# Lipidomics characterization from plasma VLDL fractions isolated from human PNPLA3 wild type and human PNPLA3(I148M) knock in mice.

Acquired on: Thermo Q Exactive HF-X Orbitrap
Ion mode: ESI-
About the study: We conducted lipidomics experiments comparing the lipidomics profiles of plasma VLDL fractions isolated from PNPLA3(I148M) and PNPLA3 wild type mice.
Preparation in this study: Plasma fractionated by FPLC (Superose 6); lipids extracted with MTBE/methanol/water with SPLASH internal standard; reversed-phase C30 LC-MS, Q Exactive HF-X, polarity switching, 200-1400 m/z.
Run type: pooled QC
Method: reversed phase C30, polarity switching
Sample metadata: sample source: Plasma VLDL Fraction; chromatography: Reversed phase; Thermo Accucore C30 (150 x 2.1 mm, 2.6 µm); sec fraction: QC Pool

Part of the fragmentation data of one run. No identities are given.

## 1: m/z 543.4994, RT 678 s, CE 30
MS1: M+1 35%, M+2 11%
strong (>30%): 304.2200 266.9104 184.9840 215.1674 91.8935

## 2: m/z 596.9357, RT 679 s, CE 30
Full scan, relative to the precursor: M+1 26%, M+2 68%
strong (>30%): 373.6952 210.2622 470.0895 179.9344 57.0656

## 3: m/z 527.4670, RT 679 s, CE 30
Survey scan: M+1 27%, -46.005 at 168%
strong (>30%): 527.4662 93.0167
medium (5-30%): 507.4600 162.1666 63.0002
weak (<5%): 147.8106 269.3102 58.0505

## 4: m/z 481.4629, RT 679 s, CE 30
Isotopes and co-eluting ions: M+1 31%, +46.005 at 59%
strong (>30%): 59.0127 481.4619 451.4521
medium (5-30%): 409.3116 401.0946 377.0454 370.6511 379.8556 144.9663 95.9216

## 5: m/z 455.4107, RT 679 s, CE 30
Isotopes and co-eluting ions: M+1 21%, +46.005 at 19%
strong (>30%): 455.4110
medium (5-30%): 210.9761 320.3441 168.9886 346.8891 102.9259 391.6568 116.0303 55.9818 91.0211

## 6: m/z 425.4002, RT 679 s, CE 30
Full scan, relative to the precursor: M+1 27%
strong (>30%): 59.0127 425.4000 210.8618
medium (5-30%): 395.3895 210.8495 379.3925 86.9859 178.0284 348.8914 334.2644 371.7774
weak (<5%): 260.8324

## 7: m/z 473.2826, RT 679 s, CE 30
strong (>30%): 473.2824
weak (<5%): 458.6748 282.0892 126.0915 159.0513 179.8399 147.9816

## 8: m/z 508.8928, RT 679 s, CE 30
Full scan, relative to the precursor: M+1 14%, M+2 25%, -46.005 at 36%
strong (>30%): 59.0128 479.4823 380.1935 428.8901 492.7774

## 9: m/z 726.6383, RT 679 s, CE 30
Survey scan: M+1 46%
strong (>30%): 210.8118 61.9873 210.7990
medium (5-30%): 352.1248 705.5746 383.8608 196.9055 563.4325 485.1606 86.9967 280.9165 665.4865 415.0654 85.9106 58.0662 106.8898 148.9625 84.0201

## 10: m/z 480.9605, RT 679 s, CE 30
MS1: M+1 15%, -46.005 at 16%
strong (>30%): 59.0127 451.4522
medium (5-30%): 210.8022 162.9425 169.8656 204.8452 87.0003 461.3184

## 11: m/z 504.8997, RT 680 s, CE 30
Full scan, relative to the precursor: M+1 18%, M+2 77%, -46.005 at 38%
strong (>30%): 408.9523 198.9396 273.2685 431.9389 145.0779 392.1321 196.9767 59.0255 123.9744

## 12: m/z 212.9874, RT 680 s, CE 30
strong (>30%): 128.0092 168.9885
medium (5-30%): 118.9232 112.9846 166.9926 152.9851 169.0867
weak (<5%): 61.9873 162.0236

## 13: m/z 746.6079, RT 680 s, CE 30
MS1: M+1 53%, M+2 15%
strong (>30%): 61.9872
weak (<5%): 381.2104 609.8859 276.1444 180.8526 86.9732

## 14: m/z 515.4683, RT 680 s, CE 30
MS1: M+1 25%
strong (>30%): 260.8643 458.3319 498.0446 408.6926 423.9425 164.8378 322.7097 297.7577 84.9316

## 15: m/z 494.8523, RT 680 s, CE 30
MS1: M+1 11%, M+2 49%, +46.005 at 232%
strong (>30%): 213.0796 59.0127
medium (5-30%): 465.4668 162.1485 269.0042 481.3447 142.1627 491.9437 257.8068 109.0040 128.9918

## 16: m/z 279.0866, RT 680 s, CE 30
strong (>30%): 128.0091 211.2305
medium (5-30%): 215.1146 232.9241 162.8721 183.1323

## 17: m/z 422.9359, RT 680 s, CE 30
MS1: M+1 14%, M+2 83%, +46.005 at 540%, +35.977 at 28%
strong (>30%): 211.2134 211.2345 419.4679 292.0942 145.9238 239.1834 83.0698 78.1039

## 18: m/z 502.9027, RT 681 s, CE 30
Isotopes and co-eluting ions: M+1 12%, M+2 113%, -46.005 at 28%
strong (>30%): 210.8989
medium (5-30%): 210.8869 260.9128 201.2266 312.2937 69.0486 219.0051 283.1745 341.4165 385.9533 76.0356 242.1536 260.1509 100.0028 62.9185

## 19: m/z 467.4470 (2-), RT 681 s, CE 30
strong (>30%): 467.4465 423.4211
medium (5-30%): 210.9486 210.9613 437.4367 87.0441 302.5923
weak (<5%): 753.0070 302.6088 395.3891 817.1896 782.4923 222.7450 147.8960 205.5081 148.2573 359.9668 101.6174 553.6904 230.6866 85.7147 404.3364 304.5578 316.3292 185.5878 91.7041 144.9839 115.0755

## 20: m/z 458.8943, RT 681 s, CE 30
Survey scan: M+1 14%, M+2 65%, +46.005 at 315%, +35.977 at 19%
strong (>30%): 210.2224 210.2353
medium (5-30%): 414.9615 162.1292 213.8200 132.8772 214.9123

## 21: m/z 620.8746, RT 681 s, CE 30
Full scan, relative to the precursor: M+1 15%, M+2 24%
strong (>30%): 210.2140 210.1918 210.2393 558.6618
medium (5-30%): 331.2951 91.8862 289.6952 56.0807 148.9550

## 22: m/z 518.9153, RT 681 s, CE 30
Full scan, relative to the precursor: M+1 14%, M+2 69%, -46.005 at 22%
strong (>30%): 484.1481 170.8886 433.0081 77.0515 116.0663 356.7588 103.1294

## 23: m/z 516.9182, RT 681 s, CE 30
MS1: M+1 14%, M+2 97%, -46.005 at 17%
strong (>30%): 381.1268 162.1018 133.9416 129.0274 141.1580 133.9504

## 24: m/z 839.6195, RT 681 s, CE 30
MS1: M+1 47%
strong (>30%): 210.2373 115.9196 100.9325 158.9748
medium (5-30%): 210.2254 432.9666 235.1924 139.0061 162.1060 64.0223 346.9177 107.9993 249.0503

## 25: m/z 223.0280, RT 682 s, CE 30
strong (>30%): 223.0280
weak (<5%): 93.0165 117.1463 124.9943 184.0097 115.8359 92.1075 144.9989 136.0888 193.9289

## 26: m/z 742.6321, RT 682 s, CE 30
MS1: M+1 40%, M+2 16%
strong (>30%): 279.2329 255.2329
medium (5-30%): 61.9872 210.2080 210.1951
weak (<5%): 168.0425 281.2488 224.0688 253.2165

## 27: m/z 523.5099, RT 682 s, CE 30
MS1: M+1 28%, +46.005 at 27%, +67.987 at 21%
strong (>30%): 523.5086 59.0127 91.0209
medium (5-30%): 157.8188 263.8944 61.9872 252.1828 135.0029

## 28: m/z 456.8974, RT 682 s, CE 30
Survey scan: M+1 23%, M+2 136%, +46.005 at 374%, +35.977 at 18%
strong (>30%): 93.0167 143.1177 146.9440

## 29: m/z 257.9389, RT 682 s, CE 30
strong (>30%): 257.9390
medium (5-30%): 210.2329 210.2456 128.0091
weak (<5%): 162.0792

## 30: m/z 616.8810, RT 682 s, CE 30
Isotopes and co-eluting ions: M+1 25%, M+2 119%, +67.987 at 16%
strong (>30%): 115.9196 604.0048 491.1755 243.2807 508.1229 103.8873 538.1401 232.2698 69.9137 60.8945 100.0930 127.9418

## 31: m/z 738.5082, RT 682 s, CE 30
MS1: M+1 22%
strong (>30%): 303.2328 255.2326
medium (5-30%): 278.7299 259.2437 134.9893 392.8449 143.1512 206.2496 74.0351

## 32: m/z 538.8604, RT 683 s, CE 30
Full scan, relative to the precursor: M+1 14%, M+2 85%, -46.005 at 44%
strong (>30%): 65.9725 285.9962 440.2451

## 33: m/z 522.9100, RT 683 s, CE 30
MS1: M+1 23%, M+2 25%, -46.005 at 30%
strong (>30%): 59.0128 447.7432 221.9700 472.0479 484.0118 484.7420 88.9374

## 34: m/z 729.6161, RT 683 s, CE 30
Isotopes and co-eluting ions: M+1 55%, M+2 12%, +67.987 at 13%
strong (>30%): 700.4984 614.2925 599.6405 510.2870 261.7809 510.4680 620.2704 496.6042 403.0029 689.2562 259.1854 150.9747 273.0914 55.0707

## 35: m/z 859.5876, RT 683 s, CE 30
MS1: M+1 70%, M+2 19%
strong (>30%): 115.9196 158.9747 100.9325
weak (<5%): 760.6815 199.8901 774.1141 167.1855 116.1565 236.7299

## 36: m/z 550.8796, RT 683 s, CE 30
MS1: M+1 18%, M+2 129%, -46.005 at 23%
strong (>30%): 212.1211
medium (5-30%): 212.1333 91.9866 486.3849 299.7084 80.0377 56.0562 444.5011 101.8611 317.2613 364.2284 180.1713 338.1194 90.9056

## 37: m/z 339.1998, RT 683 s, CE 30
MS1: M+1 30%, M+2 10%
strong (>30%): 339.1999 210.8569
medium (5-30%): 210.8737 210.8478
weak (<5%): 204.8079 235.2162 108.9216

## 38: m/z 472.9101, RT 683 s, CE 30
strong (>30%): 210.8492 272.2582 134.1274 210.8297 183.0987 52.0110 120.0323 124.9082 211.2390 189.0319
medium (5-30%): 200.8592 50.9243 274.7612

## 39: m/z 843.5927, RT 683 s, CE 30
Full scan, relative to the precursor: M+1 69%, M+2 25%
strong (>30%): 115.9196 100.9325 158.9747
medium (5-30%): 647.7688 61.9872 816.4391 771.3463 801.9578 146.0404 331.4113 593.8624
weak (<5%): 247.7484 100.0322

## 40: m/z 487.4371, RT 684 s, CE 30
strong (>30%): 210.2126
medium (5-30%): 210.1991 450.8049 224.8326 61.9873 284.8262 99.0437 457.9707 129.9574 258.0284

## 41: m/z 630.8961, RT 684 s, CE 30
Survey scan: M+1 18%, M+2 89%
strong (>30%): 210.2068 210.1865 210.1677
medium (5-30%): 376.3268 533.3892 460.7238 524.9012 67.0354 210.1508 54.0784 164.1681 91.0929

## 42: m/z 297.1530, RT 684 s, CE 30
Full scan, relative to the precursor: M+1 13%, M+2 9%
strong (>30%): 297.1530
medium (5-30%): 281.0161
weak (<5%): 264.9841 149.0085 162.0565 203.1683

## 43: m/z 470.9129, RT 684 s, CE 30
strong (>30%): 225.8913 451.3965 93.0166 221.2646 348.4037 85.0240 248.2624 141.9838 58.9865 162.0557

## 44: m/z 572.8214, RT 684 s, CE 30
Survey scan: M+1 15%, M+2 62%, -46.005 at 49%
strong (>30%): 287.7966 333.7039 109.9786 64.0909 60.9635 404.9999 127.1611 258.8052 209.7701 184.1237 161.1482 105.9896

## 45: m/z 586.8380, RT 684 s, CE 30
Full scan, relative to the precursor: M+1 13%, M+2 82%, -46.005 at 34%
strong (>30%): 214.2181 214.2305 533.0964 432.7669 500.3063 101.0552 278.3207 424.9460 74.0841
medium (5-30%): 87.9546

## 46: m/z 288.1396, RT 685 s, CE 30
strong (>30%): 245.0851
medium (5-30%): 202.0296 115.9194 152.0014 122.9918 105.1192 157.9747 118.9235 109.8761

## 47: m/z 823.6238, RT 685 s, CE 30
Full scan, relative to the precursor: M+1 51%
strong (>30%): 115.9197 100.9326 158.9748 123.0114
medium (5-30%): 235.2447 358.1550 380.9797 336.1821 329.3910 67.0490 157.1540

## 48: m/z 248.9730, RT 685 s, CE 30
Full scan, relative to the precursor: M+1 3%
strong (>30%): 248.9731
weak (<5%): 210.7908

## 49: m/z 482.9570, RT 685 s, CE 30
strong (>30%): 59.0126 317.1964 452.4543 91.0210 449.0338 290.3038 203.8679 124.0799 232.2554 58.0465 237.8540

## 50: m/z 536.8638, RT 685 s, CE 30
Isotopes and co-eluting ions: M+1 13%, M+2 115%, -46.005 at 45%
strong (>30%): 61.9840 422.1135 118.1144 232.1800 235.2781 350.9555 197.0096 74.9557

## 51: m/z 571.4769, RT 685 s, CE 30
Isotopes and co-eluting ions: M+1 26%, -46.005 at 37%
strong (>30%): 264.1978 531.3928 359.2888 463.7094 479.7645 111.8427 278.2698 95.9902 204.2121 127.9950 102.8516
